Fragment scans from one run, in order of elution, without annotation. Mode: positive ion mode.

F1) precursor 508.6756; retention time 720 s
> 144.1400 / 9
> 155.0730 / 13
> 158.9675 / 15
> 173.0675 / 13
> 197.1343 / 13
> 221.0216 / 15
> 229.1439 / 10
> 236.1116 / 10
> 254.2824 / 13
> 256.2639 / 100
> 257.2641 / 20
> 270.2707 / 11
> 283.8849 / 11
> 284.2866 / 36
> 285.1703 / 11
> 285.2935 / 12
> 286.3038 / 9
> 306.8955 / 9
> 326.3376 / 12
> 329.1726 / 10
> 340.3560 / 9
> 363.7878 / 9
> 373.1550 / 11
> 408.4306 / 15
> 423.9648 / 11
> 437.2443 / 11
> 438.1569 / 13
> 451.7827 / 9
> 464.5166 / 12
> 465.4691 / 13
> 466.3324 / 12
> 470.3429 / 9
> 487.8133 / 9
> 488.4112 / 10
> 505.5503 / 11
> 506.5475 / 19

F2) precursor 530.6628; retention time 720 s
> 147.1199 / 11
> 149.1104 / 11
> 158.9628 / 10
> 163.0347 / 13
> 217.0403 / 14
> 218.1439 / 12
> 222.8713 / 11
> 226.9504 / 100
> 227.9557 / 19
> 243.9414 / 12
> 255.2892 / 15
> 269.2928 / 11
> 284.2974 / 11
> 324.9230 / 12
> 326.9742 / 16
> 359.2442 / 17
> 362.9214 / 14
> 381.9095 / 12
> 394.9678 / 12
> 406.8036 / 11
> 417.8945 / 11
> 465.2330 / 11
> 465.3853 / 10
> 482.5146 / 11
> 510.4206 / 14
> 523.9319 / 14
> 527.4950 / 11
> 527.5769 / 11
> 528.2081 / 11
> 528.2975 / 22
> 528.4094 / 15
> 528.5522 / 39

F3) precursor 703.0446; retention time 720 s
> 86.9897 / 8
> 147.8085 / 7
> 158.9618 / 42
> 218.9175 / 6
> 221.1814 / 7
> 226.9518 / 76
> 227.9514 / 7
> 275.1296 / 7
> 277.1631 / 7
> 294.9400 / 13
> 319.8570 / 6
> 355.9106 / 6
> 362.9253 / 44
> 362.9989 / 9
> 403.3117 / 6
> 425.2850 / 8
> 430.9142 / 100
> 431.9166 / 12
> 437.1523 / 7
> 466.5429 / 10
> 498.9074 / 18
> 524.4239 / 6
> 556.7628 / 7
> 566.8935 / 28
> 566.9548 / 6
> 570.9332 / 7
> 659.5075 / 7
> 683.6176 / 6
> 698.9800 / 14
> 699.2297 / 9
> 699.4930 / 6
> 699.7359 / 7
> 699.9810 / 18
> 700.0245 / 6
> 700.4850 / 9
> 701.3995 / 15

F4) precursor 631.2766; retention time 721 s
> 151.0727 / 5
> 158.9636 / 30
> 172.9811 / 5
> 226.9518 / 100
> 227.9618 / 6
> 228.9452 / 6
> 264.2717 / 6
> 294.9363 / 8
> 362.9256 / 39
> 387.2865 / 5
> 430.9120 / 36
> 431.3053 / 5
> 468.4789 / 7
> 498.8989 / 29
> 499.8982 / 5
> 530.5430 / 11
> 531.5312 / 9
> 535.2280 / 5
> 544.4834 / 7
> 559.5645 / 5
> 566.8874 / 15
> 567.8915 / 6
> 592.8612 / 6
> 594.5047 / 5
> 597.8765 / 6
> 598.3848 / 5
> 628.3890 / 9
> 628.4313 / 6
> 628.9253 / 8
> 629.0925 / 5
> 629.4247 / 6
> 629.5186 / 20
> 631.2728 / 8

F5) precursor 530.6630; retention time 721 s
> 90.9817 / 13
> 158.9660 / 14
> 203.9104 / 7
> 226.9507 / 100
> 227.9593 / 8
> 229.1436 / 8
> 256.2689 / 7
> 292.9709 / 9
> 312.3217 / 12
> 314.0965 / 8
> 320.8715 / 7
> 341.3657 / 8
> 361.2414 / 7
> 362.9330 / 12
> 366.9859 / 9
> 368.3976 / 7
> 423.1247 / 7
> 430.9121 / 15
> 430.9410 / 9
> 452.4885 / 7
> 456.8458 / 7
> 461.1897 / 7
> 463.1917 / 7
> 487.4040 / 7
> 494.4711 / 7
> 498.9150 / 8
> 511.4272 / 8
> 527.2703 / 7
> 528.2942 / 7
> 528.5557 / 21

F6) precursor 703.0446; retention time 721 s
> 97.0975 / 8
> 158.9629 / 42
> 161.1295 / 7
> 197.1033 / 6
> 226.2402 / 6
> 226.9520 / 100
> 228.9418 / 7
> 235.1308 / 7
> 242.2874 / 6
> 254.2757 / 8
> 267.1807 / 7
> 290.0933 / 7
> 294.9391 / 6
> 295.9482 / 8
> 296.2632 / 7
> 300.2872 / 7
> 362.9265 / 32
> 363.9174 / 6
> 430.9138 / 67
> 431.9185 / 8
> 464.8547 / 6
> 467.5329 / 8
> 470.4268 / 6
> 494.5660 / 8
> 498.9038 / 23
> 499.7014 / 6
> 551.3074 / 8
> 566.8871 / 21
> 634.8731 / 9
> 634.9188 / 7
> 641.6072 / 6
> 683.4344 / 10
> 698.9893 / 10
> 699.4864 / 17
> 699.5829 / 10
> 701.4613 / 8

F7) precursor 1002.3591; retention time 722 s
> 158.9572 / 10
> 174.9360 / 7
> 226.9489 / 57
> 227.9494 / 8
> 301.1705 / 7
> 323.1245 / 7
> 362.9256 / 8
> 429.3399 / 7
> 430.9146 / 13
> 456.8355 / 8
> 466.5329 / 20
> 467.3936 / 7
> 467.5355 / 8
> 468.5514 / 8
> 494.5647 / 100
> 494.6761 / 8
> 495.5702 / 38
> 496.5677 / 12
> 528.3307 / 8
> 559.5777 / 7
> 566.8744 / 13
> 566.9255 / 8
> 605.9056 / 14
> 609.8253 / 9
> 634.8776 / 11
> 694.4647 / 9
> 700.8817 / 7
> 702.8571 / 7
> 718.8477 / 7
> 728.8744 / 8
> 838.8251 / 7
> 839.4839 / 8
> 864.7928 / 7
> 882.5364 / 8
> 959.0676 / 10
> 1000.6697 / 8

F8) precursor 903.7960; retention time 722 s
> 158.9623 / 13
> 217.0136 / 7
> 226.9514 / 100
> 227.9595 / 7
> 294.9405 / 11
> 362.9255 / 46
> 386.8632 / 8
> 394.3545 / 9
> 430.9065 / 15
> 435.0566 / 7
> 441.2874 / 7
> 447.3774 / 7
> 500.1195 / 7
> 516.3573 / 7
> 527.4348 / 8
> 528.3536 / 7
> 532.2392 / 7
> 537.2453 / 8
> 566.9681 / 8
> 575.2682 / 13
> 598.4789 / 7
> 608.2588 / 9
> 625.2919 / 8
> 634.8766 / 18
> 635.9033 / 8
> 667.8618 / 7
> 702.8635 / 15
> 704.8592 / 8
> 712.1150 / 7
> 731.8535 / 8
> 770.8491 / 15
> 837.4872 / 7
> 839.4940 / 19
> 900.7737 / 8
> 901.6725 / 8
> 902.1232 / 7

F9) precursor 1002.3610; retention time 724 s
> 158.9671 / 8
> 226.9515 / 30
> 320.8547 / 7
> 362.9243 / 12
> 430.9045 / 12
> 446.8871 / 10
> 466.5321 / 18
> 467.5304 / 13
> 468.5513 / 7
> 469.5424 / 9
> 493.5510 / 11
> 494.5652 / 100
> 495.5652 / 41
> 496.5632 / 10
> 498.8968 / 10
> 502.8865 / 7
> 506.2252 / 8
> 507.1523 / 9
> 509.5704 / 8
> 517.7507 / 10
> 524.8103 / 8
> 634.8582 / 11
> 702.8624 / 8
> 705.6146 / 8
> 733.5336 / 8
> 735.8581 / 8
> 770.8585 / 12
> 779.5829 / 8
> 819.5835 / 8
> 838.8353 / 8
> 839.4113 / 9
> 865.5124 / 11
> 881.2893 / 7
> 995.6924 / 8
> 999.6896 / 8
> 1000.6683 / 8

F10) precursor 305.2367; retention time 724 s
> 131.0797 / 70
> 136.0558 / 85
> 155.1053 / 100
> 235.1343 / 68
> 262.1638 / 96
> 293.0599 / 77
> 303.1654 / 100

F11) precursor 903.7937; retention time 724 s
> 111.1185 / 7
> 158.9615 / 13
> 191.0829 / 9
> 226.9497 / 100
> 228.9502 / 7
> 270.1458 / 7
> 278.8851 / 7
> 294.9378 / 20
> 302.1802 / 7
> 362.9298 / 17
> 363.0520 / 8
> 379.9019 / 7
> 390.2880 / 8
> 430.9158 / 10
> 495.5699 / 9
> 498.8972 / 15
> 498.9741 / 7
> 499.0753 / 7
> 515.2482 / 7
> 531.2399 / 8
> 536.6053 / 8
> 558.4966 / 8
> 566.8892 / 14
> 576.2582 / 14
> 614.3651 / 7
> 634.8748 / 18
> 661.3026 / 12
> 702.7831 / 7
> 702.8703 / 10
> 702.9600 / 11
> 765.9943 / 7
> 770.8562 / 14
> 838.8348 / 11
> 839.4830 / 18
> 859.6062 / 10
> 885.5848 / 8

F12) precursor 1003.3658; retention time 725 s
> 158.9600 / 13
> 226.9489 / 54
> 227.9521 / 7
> 294.9401 / 7
> 295.9350 / 6
> 298.1538 / 7
> 305.1830 / 7
> 356.2035 / 7
> 421.0447 / 6
> 430.9119 / 13
> 439.1530 / 6
> 456.8594 / 6
> 466.5325 / 28
> 467.5404 / 17
> 471.3906 / 6
> 494.5663 / 100
> 495.5700 / 36
> 496.5770 / 9
> 497.5474 / 6
> 497.5873 / 8
> 522.1482 / 7
> 566.8825 / 6
> 567.8991 / 6
> 568.8848 / 7
> 571.2365 / 8
> 591.2685 / 7
> 604.1448 / 6
> 634.8825 / 7
> 702.8613 / 8
> 770.8695 / 6
> 840.5052 / 6
> 870.8376 / 6
> 880.9368 / 6
> 887.0776 / 6
> 923.8681 / 6
> 1000.7637 / 9

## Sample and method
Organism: Cyanobacteria
Instrument: maXis
Preparation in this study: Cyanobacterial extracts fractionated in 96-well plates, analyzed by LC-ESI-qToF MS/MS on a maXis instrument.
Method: LC-ESI-qToF MS/MS, maXis
Title: Cyanobacteria
